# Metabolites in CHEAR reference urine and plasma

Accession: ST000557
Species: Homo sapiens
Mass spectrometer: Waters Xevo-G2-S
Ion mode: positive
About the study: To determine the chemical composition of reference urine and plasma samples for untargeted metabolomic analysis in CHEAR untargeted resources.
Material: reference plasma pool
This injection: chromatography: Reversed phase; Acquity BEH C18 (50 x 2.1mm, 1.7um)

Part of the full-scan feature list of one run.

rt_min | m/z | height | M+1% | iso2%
7.11 | 404.556 | 1.8e3 | - | -
7.13 | 154.990 | 3.3e2 | - | -
7.13 | 606.338 | 2.8e2 | - | -
7.15 | 404.537 | 5.0e2 | 73 | -
7.15 | 456.264 | 3.3e2 | - | -
7.15 | 102.537 | 2.0e2 | - | -
7.17 | 109.019 | 3.1e2 | - | -
7.17 | 167.011 | 2.8e2 | - | -
7.17 | 109.027 | 2.3e2 | - | -
7.17 | 882.781 | 2.0e2 | - | -
7.20 | 139.996 | 3.1e2 | - | -
7.20 | 193.930 | 2.8e2 | - | -
7.23 | 125.989 | 6.0e2 | - | -
7.23 | 90.527 | 3.4e2 | - | -
7.23 | 229.143 | 2.0e2 | - | -
7.25 | 242.288 | 5.6e2 | - | -
7.27 | 102.040 | 7.7e2 | - | -
7.27 | 125.994 | 2.7e2 | - | -
7.29 | 112.016 | 3.6e2 | - | -
7.29 | 167.018 | 3.6e2 | - | -
7.30 | 242.283 | 4.9e2 | - | -
7.30 | 90.009 | 3.3e2 | - | -
7.34 | 90.525 | 2.9e2 | - | -
7.34 | 234.962 | 2.9e2 | - | -
7.34 | 96.965 | 2.2e2 | - | -
7.35 | 242.275 | 3.0e2 | - | -
7.37 | 102.035 | 2.1e3 | - | -
7.39 | 98.989 | 2.1e2 | - | -
7.42 | 110.518 | 4.0e2 | - | -
7.42 | 167.019 | 3.0e2 | - | -
7.42 | 194.116 | 2.2e2 | - | -
7.44 | 144.984 | 6.2e2 | - | -
7.44 | 184.995 | 2.6e2 | - | -
7.44 | 138.996 | 2.5e2 | - | -
7.44 | 279.116 | 2.1e2 | - | -
7.46 | 144.987 | 6.8e2 | - | -
7.46 | 158.008 | 2.7e2 | - | -
7.46 | 234.957 | 2.2e2 | - | -
7.49 | 146.986 | 2.0e2 | - | -
7.51 | 279.094 | 5.6e2 | - | -
7.54 | 110.526 | 5.4e2 | - | -
7.54 | 184.978 | 3.3e2 | - | -
7.54 | 172.956 | 2.3e2 | - | -
7.54 | 158.000 | 2.3e2 | - | -
7.54 | 144.974 | 2.0e2 | - | -
7.56 | 167.013 | 4.3e2 | - | -
7.56 | 146.982 | 3.8e2 | - | -
7.56 | 183.989 | 2.4e2 | - | -
7.56 | 180.990 | 2.3e2 | - | -
7.56 | 97.518 | 2.1e2 | - | -
7.58 | 242.275 | 2.1e2 | - | -
7.58 | 174.959 | 2.0e2 | - | -
7.59 | 186.986 | 6.5e2 | - | -
7.59 | 140.987 | 5.8e2 | - | -
7.59 | 143.966 | 2.1e2 | - | -
7.61 | 92.498 | 2.0e2 | - | -
7.63 | 111.523 | 2.2e3 | - | -
7.63 | 94.051 | 1.1e3 | - | -
7.63 | 92.505 | 5.3e2 | - | -
7.63 | 88.508 | 3.7e2 | - | -
7.63 | 101.510 | 3.1e2 | - | -
7.63 | 74.037 | 2.6e2 | - | -
7.65 | 111.021 | 3.2e4 | - | -
7.65 | 99.513 | 6.2e3 | - | -
7.65 | 112.522 | 9.9e2 | - | -
7.65 | 154.993 | 8.1e2 | - | -
7.65 | 165.991 | 4.7e2 | - | -
7.65 | 112.154 | 3.3e2 | - | -
7.65 | 125.995 | 3.2e2 | - | -
7.65 | 153.039 | 2.6e2 | - | -
7.66 | 184.986 | 2.9e3 | - | -
7.66 | 98.962 | 1.4e3 | - | -
7.66 | 123.044 | 7.1e2 | - | -
7.66 | 186.982 | 6.5e2 | - | -
7.66 | 115.966 | 6.2e2 | - | -
7.66 | 143.961 | 5.3e2 | - | -
7.66 | 92.008 | 4.4e2 | - | -
7.66 | 152.035 | 3.6e2 | - | -
7.68 | 112.019 | 9.1e3 | 10 | -
7.68 | 91.008 | 1.2e3 | - | -
7.68 | 113.018 | 1.1e3 | - | -
7.68 | 112.514 | 4.9e2 | - | -
7.68 | 236.959 | 2.5e2 | - | -
7.68 | 102.030 | 2.1e2 | - | -
7.70 | 100.511 | 2.2e3 | - | -
7.70 | 142.136 | 4.4e2 | - | -
7.70 | 100.016 | 4.2e2 | - | -
7.70 | 100.959 | 3.0e2 | - | -
7.70 | 92.513 | 2.3e2 | - | -
7.70 | 99.641 | 2.3e2 | - | -
7.70 | 83.538 | 2.2e2 | - | -
7.70 | 115.960 | 2.1e2 | - | -
7.71 | 94.547 | 4.9e2 | - | -
7.71 | 156.993 | 3.9e2 | - | -
7.71 | 123.035 | 3.7e2 | - | -
7.71 | 158.985 | 2.7e2 | - | -
7.71 | 117.962 | 2.6e2 | - | -
7.71 | 124.040 | 2.4e2 | - | -
7.71 | 100.009 | 2.1e2 | - | -
7.73 | 139.989 | 8.5e4 | 2 | 16
7.73 | 90.508 | 2.1e4 | - | -
7.73 | 91.505 | 5.9e3 | - | -
7.73 | 142.992 | 4.9e2 | - | -
7.73 | 112.528 | 3.1e2 | - | -
7.73 | 93.504 | 2.3e2 | - | -
7.75 | 151.037 | 5.5e3 | 10 | 9
7.75 | 143.981 | 1.2e3 | - | -
7.75 | 74.033 | 7.3e2 | - | -
7.75 | 92.004 | 5.4e2 | - | -
7.75 | 186.975 | 4.8e2 | - | -
7.75 | 165.994 | 3.8e2 | - | -
7.75 | 98.972 | 2.2e2 | - | -
7.77 | 73.532 | 4.0e3 | - | -
7.77 | 94.046 | 2.8e3 | - | -
7.77 | 82.538 | 1.3e3 | - | -
7.77 | 123.041 | 1.1e3 | - | -
7.77 | 74.531 | 5.3e2 | - | -
7.77 | 82.014 | 4.4e2 | - | -
7.77 | 74.029 | 2.5e2 | - | -
7.77 | 94.543 | 2.5e2 | - | -
7.79 | 95.046 | 4.9e2 | - | -
7.79 | 83.039 | 2.5e2 | - | -
7.80 | 143.977 | 6.1e2 | - | -
7.80 | 102.036 | 4.6e2 | - | -
7.80 | 287.908 | 2.6e2 | - | -
7.80 | 156.996 | 2.2e2 | - | -
7.82 | 143.988 | 2.9e2 | - | -
7.84 | 139.963 | 6.7e2 | - | -
7.85 | 89.507 | 4.0e4 | - | -
7.85 | 137.988 | 1.8e4 | - | -
7.85 | 142.112 | 3.1e3 | - | -
7.85 | 242.283 | 6.1e2 | - | -
7.85 | 88.515 | 4.1e2 | - | -
7.85 | 167.018 | 3.5e2 | - | -
7.85 | 115.979 | 3.3e2 | - | -
7.85 | 136.001 | 2.5e2 | - | -
7.85 | 193.934 | 2.5e2 | - | -
7.87 | 183.159 | 2.2e3 | - | -
7.87 | 184.988 | 1.5e3 | - | -
7.87 | 242.288 | 5.1e2 | - | -
7.87 | 109.018 | 2.3e2 | - | -
7.87 | 111.972 | 2.0e2 | - | -
7.89 | 141.959 | 5.1e4 | - | -
7.89 | 90.008 | 2.2e3 | - | -
7.89 | 96.962 | 1.9e3 | - | -
7.90 | 113.965 | 7.8e3 | - | -
7.90 | 154.992 | 2.9e3 | - | -
7.90 | 287.889 | 1.3e3 | - | -
7.90 | 97.972 | 5.2e2 | - | -
7.90 | 172.960 | 3.2e2 | - | -
7.90 | 135.989 | 2.9e2 | - | -
7.92 | 89.628 | 3.2e3 | - | -
7.92 | 143.982 | 6.2e2 | - | -
7.92 | 157.010 | 3.6e2 | - | -
7.92 | 186.983 | 2.5e2 | - | -
7.94 | 182.986 | 4.0e4 | 3 | -
7.94 | 110.021 | 1.6e4 | - | -
7.94 | 110.523 | 1.5e3 | - | -
7.94 | 99.019 | 3.1e2 | - | -
7.94 | 181.989 | 2.8e2 | - | -
7.95 | 142.961 | 7.3e2 | - | -
7.95 | 193.928 | 3.0e2 | - | -
7.95 | 140.999 | 2.6e2 | - | -
7.95 | 140.134 | 2.2e2 | - | -
7.97 | 88.510 | 1.1e3 | - | -
7.97 | 180.995 | 6.8e2 | - | -
7.97 | 99.013 | 6.0e2 | - | -
7.97 | 100.517 | 4.4e2 | - | -
7.97 | 139.005 | 2.2e2 | - | -
7.99 | 98.513 | 4.3e3 | - | -
7.99 | 89.010 | 5.6e2 | - | -
7.99 | 144.986 | 4.5e2 | - | -
7.99 | 140.961 | 3.5e2 | - | -
7.99 | 135.994 | 3.2e2 | - | -
7.99 | 279.092 | 2.8e2 | - | -
7.99 | 109.525 | 2.4e2 | - | -
8.01 | 81.521 | 5.1e3 | - | -
8.01 | 125.987 | 3.8e3 | - | -
8.01 | 102.035 | 1.4e3 | - | -
8.01 | 61.008 | 2.4e2 | - | -
